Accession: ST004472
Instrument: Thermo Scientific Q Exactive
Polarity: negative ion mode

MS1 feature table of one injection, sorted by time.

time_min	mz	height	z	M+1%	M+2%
2.82	260.034	3.3e5	-	-	-
2.82	459.332	2.2e5	-	-	-
2.82	239.012	2.1e5	-	-	-
2.82	133.065	1.7e5	-	-	-
2.83	449.173	7.0e5	1	27	30
2.83	429.195	4.2e5	-	-	-
2.83	299.259	2.7e5	-	-	-
2.83	145.050	2.3e5	-	-	-
2.83	137.986	2.3e5	-	-	-
2.83	201.113	1.5e5	-	-	-
2.83	488.247	8.3e5	1	31	-
2.83	417.585	5.6e5	1	40	-
2.83	313.119	5.0e5	-	-	-
2.83	495.119	4.2e5	-	-	-
2.83	448.216	3.3e5	-	-	-
2.83	199.133	1.8e5	-	-	-
2.83	269.212	1.3e5	-	-	-
2.84	403.269	6.5e5	1	30	-
2.84	493.121	4.2e5	-	-	-
2.84	492.278	2.6e5	-	-	-
2.84	447.062	2.6e5	-	-	-
2.84	803.493	2.2e5	-	-	-
2.84	547.080	2.0e5	-	-	-
2.84	479.337	1.5e5	-	-	-
2.84	275.045	1.2e5	-	-	-
2.84	265.074	6.0e5	-	-	-
2.84	478.226	5.8e5	1	30	-
2.84	409.271	2.5e5	-	-	-
2.84	314.975	2.4e5	-	-	-
2.84	277.155	2.4e5	-	-	-
2.84	459.201	2.3e5	-	-	-
2.84	190.007	2.1e5	-	-	-
2.84	113.024	1.7e5	-	-	-
2.84	568.172	1.6e5	-	-	-
2.84	473.547	1.6e5	-	-	-
2.84	435.238	1.5e5	-	-	-
2.84	359.206	1.5e5	-	-	-
2.84	347.243	1.4e5	-	-	-
2.84	230.996	1.2e5	-	-	-
2.84	431.314	1.2e5	-	-	-
2.85	417.601	6.2e5	-	-	-
2.85	333.228	4.7e5	-	-	-
2.85	453.221	3.8e5	1	15	-
2.85	255.105	2.7e5	-	-	-
2.85	80.940	2.4e5	-	-	-
2.85	264.625	2.4e5	-	-	-
2.85	373.296	2.3e5	-	-	-
2.85	265.127	1.6e5	-	-	-
2.85	491.265	1.5e5	-	-	-
2.85	534.220	1.4e5	-	-	-
2.85	185.154	1.3e5	-	-	-
2.85	379.015	1.2e5	-	-	-
2.85	455.220	4.5e5	-	-	-
2.85	116.050	2.4e5	-	-	-
2.85	465.103	2.4e5	-	-	-
2.85	227.128	2.4e5	-	-	-
2.85	255.360	2.2e5	-	-	-
2.85	505.186	2.0e5	-	-	-
2.85	445.317	1.9e5	-	-	-
2.85	215.165	1.5e5	-	-	-
2.85	457.226	1.2e5	-	-	-
2.86	162.056	3.5e5	-	-	-
2.86	467.102	2.2e5	-	-	-
2.86	165.055	1.7e5	-	-	-
2.86	88.012	1.5e5	-	-	-
2.86	156.001	1.0e5	-	-	-
2.86	296.110	1.0e5	-	-	-
2.86	926.471	1.0e5	-	-	-
2.87	445.185	8.9e5	1	17	-
2.87	76.970	2.7e5	-	-	-
2.87	300.986	1.6e5	-	-	-
2.87	155.071	1.5e5	-	-	-
2.87	139.076	1.3e5	-	-	-
2.87	255.009	1.3e5	-	-	-
2.87	194.905	1.2e5	-	-	-
2.87	145.087	1.2e5	-	-	-
2.87	355.167	1.1e5	-	-	-
2.87	309.280	1.0e5	-	-	-
2.87	174.059	4.2e5	-	-	-
2.87	533.217	2.8e5	-	-	-
2.87	462.232	2.6e5	1	35	-
2.87	136.040	2.4e5	-	-	-
2.87	374.045	2.4e5	-	-	-
2.87	178.844	2.0e5	-	-	-
2.87	343.131	1.9e5	-	-	-
2.87	626.387	1.2e5	-	-	-
2.87	611.524	1.2e5	-	-	-
2.87	421.260	1.1e5	-	-	-
2.88	460.216	3.6e5	1	39	-
2.88	464.246	2.9e5	-	-	-
2.88	185.118	1.8e5	-	-	-
2.88	149.060	1.5e5	-	-	-
2.88	682.379	1.4e5	-	-	-
2.88	118.030	1.3e5	-	-	-
2.88	253.123	1.2e5	-	-	-
2.88	301.005	1.1e5	-	-	-
2.88	243.123	1.0e5	-	-	-
2.88	419.301	1.0e5	-	-	-
2.88	490.263	5.1e5	-	-	-
2.88	180.842	2.2e5	-	-	-
2.88	271.155	1.5e5	-	-	-
2.88	333.206	1.5e5	-	-	-
2.88	361.223	1.3e5	-	-	-
2.88	253.217	1.2e5	-	-	-
2.88	273.030	1.2e5	-	-	-
2.89	446.201	6.1e5	1	24	-
2.89	159.064	3.2e5	-	-	-
2.89	226.061	2.6e5	-	-	-
2.89	704.295	2.3e5	-	-	-
2.89	305.248	1.6e5	-	-	-
2.89	385.178	1.1e5	-	-	-
2.89	120.016	1.0e5	-	-	-
2.89	373.045	7.6e5	-	-	-
2.89	923.503	6.6e5	1	62	28
2.89	149.009	5.0e5	-	-	-
2.89	514.659	4.3e5	-	-	-
2.89	166.040	3.9e5	-	-	-
2.89	313.238	3.2e5	-	-	-
2.89	140.919	2.4e5	-	-	-
2.89	513.898	2.1e5	-	-	-
2.89	375.042	1.5e5	-	-	-
2.89	327.181	1.5e5	-	-	-
2.89	352.212	1.4e5	-	-	-
2.89	209.118	1.3e5	-	-	-
2.89	271.119	1.2e5	-	-	-
2.89	112.985	1.2e5	-	-	-
2.89	307.264	1.2e5	-	-	-
2.89	395.244	1.1e5	-	-	-
2.89	301.129	1.1e5	-	-	-
2.89	193.123	1.1e5	-	-	-
2.89	465.251	1.0e5	-	-	-
2.90	514.649	3.2e5	1	37	-
2.90	485.248	1.6e5	-	-	-
2.90	221.104	1.4e5	-	-	-
2.90	283.155	1.4e5	-	-	-
2.90	95.980	1.3e5	-	-	-
2.90	173.118	1.2e5	-	-	-
2.90	119.976	1.1e5	-	-	-
2.90	408.964	1.0e5	-	-	-
2.90	317.153	1.0e5	-	-	-
2.91	271.625	4.0e5	2	36	-
2.91	405.286	3.7e5	1	28	-
2.91	135.045	3.5e5	-	-	-
2.91	142.917	2.5e5	-	-	-
2.91	211.097	1.9e5	-	-	-
2.91	90.019	1.7e5	-	-	-
2.91	169.087	1.7e5	-	-	-
2.91	241.108	1.6e5	-	-	-
2.91	157.050	1.5e5	-	-	-
2.91	239.128	1.2e5	-	-	-
2.91	203.092	1.1e5	-	-	-
2.91	169.050	1.1e5	-	-	-
2.91	681.376	3.7e5	-	-	-
2.91	270.617	3.6e5	-	-	-
2.91	151.040	2.6e5	-	-	-
2.91	167.037	2.6e5	-	-	-
2.91	474.255	1.6e5	-	-	-
2.91	187.097	1.4e5	-	-	-
2.91	340.184	1.3e5	-	-	-
2.91	111.045	1.1e5	-	-	-
2.92	171.102	5.4e5	-	-	-
2.92	574.268	2.0e5	-	-	-
2.92	127.076	1.3e5	-	-	-
2.92	410.962	1.2e5	-	-	-
2.92	183.102	1.2e5	-	-	-
2.92	514.919	1.0e5	-	-	-
2.92	492.124	9.9e4	-	-	-
2.92	260.104	3.6e5	-	-	-
2.92	209.045	2.7e5	-	-	-
2.92	224.027	2.5e5	-	-	-
2.92	485.229	1.3e5	-	-	-
2.92	483.232	1.1e5	-	-	-
2.92	97.066	1.1e5	-	-	-
2.93	241.039	6.7e5	-	-	-
2.93	479.373	4.0e5	1	34	-
2.93	338.012	1.7e5	-	-	-
2.93	243.171	1.6e5	-	-	-
2.93	325.166	1.4e5	-	-	-
2.93	806.496	1.2e5	-	-	-
2.93	239.092	1.1e5	-	-	-
2.93	365.196	1.1e5	-	-	-
2.93	810.529	1.0e5	-	-	-
2.93	206.082	2.8e5	-	-	-
2.93	462.195	1.4e5	-	-	-
2.93	311.223	1.4e5	-	-	-
2.93	127.040	1.2e5	-	-	-
2.93	269.139	1.2e5	-	-	-
2.93	535.196	1.2e5	-	-	-
2.93	301.060	1.1e5	-	-	-
2.93	287.150	1.1e5	-	-	-
2.93	411.238	1.0e5	-	-	-
2.93	229.144	1.0e5	-	-	-
2.93	155.107	1.0e5	-	-	-
2.94	883.532	2.3e5	1	54	-
2.94	421.155	2.1e5	-	-	-
2.94	834.527	1.0e5	-	-	-
2.94	885.548	6.5e5	1	51	-
2.94	434.200	1.3e5	-	-	-
2.94	367.011	1.3e5	-	-	-
2.95	762.507	3.7e5	1	42	-
